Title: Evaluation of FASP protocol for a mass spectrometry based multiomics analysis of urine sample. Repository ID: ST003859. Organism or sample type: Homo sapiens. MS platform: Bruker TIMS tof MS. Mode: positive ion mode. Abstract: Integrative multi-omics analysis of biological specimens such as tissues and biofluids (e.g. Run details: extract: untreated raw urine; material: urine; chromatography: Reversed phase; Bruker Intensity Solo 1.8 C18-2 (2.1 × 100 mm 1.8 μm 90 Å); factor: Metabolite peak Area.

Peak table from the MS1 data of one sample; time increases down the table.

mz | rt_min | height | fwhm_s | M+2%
338.337 | 0.05 | 4.2e3 | 0 | -
261.127 | 0.05 | 2.9e3 | 8 | -
431.173 | 0.05 | 2.1e3 | 0 | -
307.256 | 0.05 | 7.5e3 | 1 | -
359.214 | 0.05 | 5.9e3 | 2 | -
474.933 | 0.05 | 5.0e3 | 3 | -
279.225 | 0.05 | 5.0e3 | 1 | -
569.445 | 0.05 | 3.1e3 | 1 | -
381.292 | 0.05 | 3.0e3 | 1 | -
321.272 | 0.05 | 2.6e3 | 1 | -
842.464 | 0.05 | 2.4e3 | 1 | -
345.235 | 0.05 | 2.2e3 | 1 | -
894.832 | 0.05 | 2.2e3 | 4 | -
607.457 | 0.05 | 1.8e3 | 0 | -
705.990 | 0.05 | 1.7e3 | 1 | -
369.193 | 0.05 | 9.7e3 | 1 | -
397.225 | 0.05 | 9.3e3 | 1 | -
669.170 | 0.05 | 7.3e3 | 1 | -
777.112 | 0.05 | 5.9e3 | 1 | -
875.956 | 0.05 | 5.4e3 | 1 | -
845.098 | 0.05 | 4.7e3 | 1 | -
913.085 | 0.05 | 4.7e3 | 1 | -
83.020 | 0.05 | 4.3e3 | 1 | -
353.261 | 0.05 | 4.2e3 | 2 | -
425.151 | 0.05 | 4.1e3 | 2 | -
737.157 | 0.05 | 4.0e3 | 1 | -
505.167 | 0.05 | 4.0e3 | 1 | -
349.303 | 0.05 | 3.9e3 | 1 | -
805.143 | 0.05 | 3.4e3 | 1 | -
389.261 | 0.05 | 3.2e3 | 1 | -
250.174 | 0.05 | 3.0e3 | 1 | -
889.971 | 0.05 | 2.9e3 | 1 | -
977.935 | 0.05 | 2.8e3 | 1 | -
533.197 | 0.05 | 2.8e3 | 1 | -
392.308 | 0.05 | 2.8e3 | 1 | -
361.230 | 0.05 | 2.7e3 | 1 | -
585.441 | 0.05 | 2.6e3 | 1 | -
610.906 | 0.05 | 2.5e3 | 3 | -
746.879 | 0.05 | 2.5e3 | 3 | -
941.116 | 0.05 | 2.4e3 | 1 | -
981.072 | 0.05 | 2.4e3 | 1 | -
739.983 | 0.05 | 2.3e3 | 1 | -
304.296 | 0.05 | 2.3e3 | 1 | -
957.957 | 0.05 | 2.3e3 | 1 | -
257.148 | 0.05 | 1.9e3 | 1 | -
333.143 | 0.05 | 1.9e3 | 2 | -
910.451 | 0.05 | 1.9e3 | 1 | -
1009.103 | 0.05 | 1.9e3 | 1 | -
321.235 | 0.05 | 1.9e3 | 1 | -
332.287 | 0.05 | 1.9e3 | 1 | -
379.145 | 0.05 | 1.8e3 | 1 | -
305.240 | 0.05 | 1.8e3 | 1 | -
464.300 | 0.05 | 1.7e3 | 1 | -
573.153 | 0.05 | 8.4e3 | 1 | -
307.111 | 0.05 | 8.4e3 | 2 | -
553.451 | 0.05 | 7.3e3 | 1 | -
709.126 | 0.05 | 6.5e3 | 1 | -
601.184 | 0.05 | 5.7e3 | 1 | -
135.001 | 0.05 | 4.7e3 | 3 | -
441.291 | 0.05 | 4.7e3 | 1 | -
807.969 | 0.05 | 4.5e3 | 1 | -
909.949 | 0.05 | 4.4e3 | 1 | -
497.390 | 0.05 | 3.3e3 | 1 | -
275.143 | 0.05 | 3.1e3 | 2 | -
821.985 | 0.05 | 3.0e3 | 1 | -
787.991 | 0.05 | 2.9e3 | 1 | -
277.137 | 0.05 | 2.9e3 | 2 | -
453.155 | 0.05 | 2.6e3 | 1 | -
277.101 | 0.05 | 2.4e3 | 2 | -
860.839 | 0.05 | 2.4e3 | 1 | -
374.298 | 0.05 | 2.4e3 | 1 | -
567.430 | 0.05 | 2.3e3 | 1 | -
873.130 | 0.05 | 2.3e3 | 1 | -
876.457 | 0.05 | 2.2e3 | 1 | -
376.313 | 0.05 | 2.2e3 | 1 | -
1049.059 | 0.05 | 2.1e3 | 1 | -
1079.915 | 0.05 | 2.1e3 | 1 | -
808.471 | 0.05 | 2.0e3 | 1 | -
1147.902 | 0.05 | 1.8e3 | 1 | -
365.298 | 0.05 | 9.6e3 | 1 | -
841.962 | 0.05 | 4.8e3 | 1 | -
299.157 | 0.05 | 3.8e3 | 2 | -
406.947 | 0.05 | 3.6e3 | 3 | -
943.942 | 0.05 | 3.5e3 | 1 | -
773.976 | 0.05 | 2.9e3 | 1 | -
855.978 | 0.05 | 2.8e3 | 1 | -
923.965 | 0.05 | 2.8e3 | 1 | -
319.183 | 0.05 | 2.5e3 | 2 | -
507.323 | 0.05 | 2.4e3 | 2 | -
571.426 | 0.05 | 2.3e3 | 1 | -
1011.929 | 0.05 | 2.2e3 | 1 | -
1045.922 | 0.05 | 2.2e3 | 1 | -
577.451 | 0.05 | 2.1e3 | 1 | -
1113.908 | 0.05 | 1.9e3 | 1 | -
277.210 | 0.05 | 1.8e3 | 1 | -
463.297 | 0.06 | 4.6e3 | 2 | -
441.146 | 0.06 | 1.8e3 | 2 | -
365.100 | 0.06 | 2.7e3 | 3 | -
907.315 | 0.06 | 8.9e3 | 3 | -
228.953 | 0.06 | 7.8e3 | 3 | -
737.850 | 0.06 | 2.8e3 | 2 | -
425.131 | 0.06 | 2.1e3 | 1 | -
669.362 | 0.06 | 1.7e3 | 3 | -
668.860 | 0.06 | 7.0e3 | 3 | -
242.922 | 0.06 | 5.7e3 | 3 | -
997.461 | 0.06 | 5.0e3 | 3 | -
1145.768 | 0.06 | 2.1e3 | 3 | -
833.812 | 0.06 | 1.8e3 | 4 | -
998.130 | 0.06 | 1.8e3 | 3 | -
771.342 | 0.06 | 8.5e3 | 3 | -
364.926 | 0.06 | 6.1e3 | 3 | -
873.823 | 0.06 | 5.2e3 | 3 | -
1246.745 | 0.06 | 5.2e3 | 3 | -
1145.268 | 0.06 | 3.6e3 | 4 | -
703.356 | 0.06 | 3.5e3 | 3 | -
291.163 | 0.06 | 1.9e3 | 2 | -
737.348 | 0.06 | 5.4e3 | 3 | -
227.374 | 0.06 | 4.6e3 | 2 | -
1077.281 | 0.06 | 4.5e3 | 3 | -
692.825 | 0.06 | 2.4e3 | 3 | -
378.895 | 0.06 | 2.3e3 | 2 | -
929.475 | 0.07 | 5.2e3 | 3 | -
884.151 | 0.07 | 3.3e3 | 2 | -
1280.738 | 0.07 | 2.4e3 | 4 | -
446.881 | 0.07 | 2.3e3 | 2 | -
760.811 | 0.07 | 1.8e3 | 5 | -
556.852 | 0.07 | 1.7e3 | 4 | -
1178.759 | 0.07 | 9.8e3 | 3 | -
1144.766 | 0.07 | 8.0e3 | 3 | -
952.137 | 0.07 | 5.4e3 | 2 | -
952.472 | 0.07 | 2.6e3 | 2 | -
352.893 | 0.07 | 2.6e3 | 3 | -
1213.253 | 0.07 | 2.5e3 | 3 | -
1020.124 | 0.07 | 5.0e3 | 3 | -
1179.260 | 0.07 | 2.7e3 | 3 | -
420.879 | 0.07 | 2.5e3 | 4 | -
159.965 | 0.07 | 2.4e3 | 2 | -
908.817 | 0.07 | 2.2e3 | 4 | -
1043.288 | 0.07 | 5.1e3 | 3 | -
1212.752 | 0.07 | 4.6e3 | 3 | -
840.830 | 0.07 | 3.0e3 | 4 | -
275.121 | 0.07 | 2.4e3 | 2 | -
1133.769 | 0.07 | 2.2e3 | 2 | -
907.147 | 0.07 | 2.2e3 | 3 | -
952.805 | 0.07 | 2.0e3 | 3 | -
216.920 | 0.07 | 1.8e3 | 4 | -
772.844 | 0.07 | 3.5e3 | 3 | -
1009.796 | 0.07 | 3.3e3 | 3 | -
1043.120 | 0.07 | 3.2e3 | 3 | -
1020.459 | 0.07 | 3.2e3 | 3 | -
1201.421 | 0.07 | 2.2e3 | 3 | -
975.468 | 0.07 | 2.1e3 | 3 | -
799.819 | 0.07 | 1.8e3 | 4 | -
568.885 | 0.07 | 4.5e3 | 3 | -
542.920 | 0.07 | 2.5e3 | 3 | -
678.893 | 0.07 | 2.4e3 | 5 | -
826.846 | 0.07 | 2.2e3 | 4 | -
624.839 | 0.07 | 2.1e3 | 4 | -
444.859 | 0.07 | 2.1e3 | 5 | -
1066.117 | 0.07 | 1.9e3 | 3 | -
930.143 | 0.07 | 1.9e3 | 3 | -
306.890 | 0.07 | 3.3e3 | 5 | -
1156.096 | 0.07 | 3.1e3 | 3 | -
792.852 | 0.07 | 2.3e3 | 2 | -
861.488 | 0.07 | 2.1e3 | 3 | -
867.805 | 0.07 | 1.8e3 | 4 | -
1020.792 | 0.07 | 1.8e3 | 3 | -
962.818 | 0.07 | 1.7e3 | 2 | -
929.810 | 0.07 | 2.6e3 | 3 | -
1088.445 | 0.07 | 2.4e3 | 2 | -
1088.779 | 0.07 | 1.7e3 | 3 | -
1009.295 | 0.08 | 5.6e3 | 3 | -
442.864 | 0.08 | 4.8e3 | 5 | -
1065.448 | 0.08 | 4.2e3 | 3 | -
975.134 | 0.08 | 3.1e3 | 3 | -
873.321 | 0.08 | 9.7e3 | 3 | -
907.816 | 0.08 | 8.0e3 | 4 | -
941.308 | 0.08 | 6.8e3 | 3 | -
975.301 | 0.08 | 6.2e3 | 3 | -
997.796 | 0.08 | 3.0e3 | 3 | -
1111.107 | 0.08 | 2.1e3 | 3 | -
1088.110 | 0.08 | 4.5e3 | 3 | -
1111.275 | 0.08 | 4.0e3 | 3 | -
1043.454 | 0.08 | 1.9e3 | 3 | -
1133.435 | 0.08 | 3.1e3 | 3 | -
1065.784 | 0.08 | 2.8e3 | 3 | -
901.798 | 0.10 | 1.7e3 | 3 | -
403.240 | 0.10 | 2.2e3 | 5 | -
288.918 | 0.11 | 2.6e3 | 5 | -
217.102 | 0.12 | 2.3e3 | 3 | -
485.341 | 0.48 | 2.0e3 | 28 | -
441.315 | 0.63 | 2.2e3 | 30 | -
177.005 | 0.68 | 4.4e3 | 6 | -
145.032 | 0.68 | 2.9e3 | 5 | -
205.022 | 0.68 | 2.7e3 | 5 | -
147.048 | 0.69 | 1.7e3 | 4 | -
189.044 | 0.70 | 3.3e3 | 5 | 18
262.004 | 0.70 | 1.8e3 | 6 | -
144.990 | 0.71 | 6.1e3 | 6 | -
319.000 | 0.71 | 3.1e3 | 6 | 22
